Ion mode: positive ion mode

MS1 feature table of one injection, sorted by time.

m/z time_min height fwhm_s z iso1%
907.482 17.12 3.2e1 7 - -
229.139 17.12 2.9e1 2 - -
186.150 17.12 1.9e1 5 - -
504.448 17.12 1.7e1 4 - -
551.524 17.12 4.9e1 12 - -
684.636 17.12 4.8e1 4 - -
587.527 17.12 3.0e1 5 - -
673.643 17.12 2.8e1 7 - -
892.502 17.12 2.2e1 4 - -
497.486 17.12 1.6e1 4 - -
630.592 17.13 5.8e1 20 - -
560.519 17.13 4.4e1 7 - -
703.671 17.13 3.8e1 4 - -
549.508 17.13 3.7e1 5 - -
821.540 17.13 3.2e1 11 - -
533.476 17.13 3.1e1 5 - -
1128.472 17.13 3.0e1 4 - -
971.592 17.13 2.1e1 3 - -
593.577 17.14 5.9e1 17 - -
827.397 17.14 5.2e1 5 - -
577.544 17.14 5.1e1 10 - -
647.622 17.14 5.1e1 12 - -
702.682 17.14 4.9e1 7 - -
686.648 17.14 4.9e1 16 - -
707.710 17.14 2.4e1 5 - -
952.591 17.14 1.9e1 4 - -
651.656 17.15 5.3e1 7 - -
581.584 17.15 4.6e1 8 - -
567.567 17.15 4.4e1 12 - -
526.531 17.15 4.2e1 8 - -
561.517 17.15 3.7e1 5 - -
710.673 17.15 3.5e1 3 - -
669.613 17.15 3.2e1 4 - -
512.510 17.15 3.2e1 5 - -
671.620 17.15 2.5e1 4 - -
539.544 17.15 2.4e1 3 - -
257.133 17.15 1.3e1 5 - -
536.517 17.16 5.8e1 8 - -
607.587 17.16 5.7e1 7 - -
588.547 17.16 5.3e1 6 - -
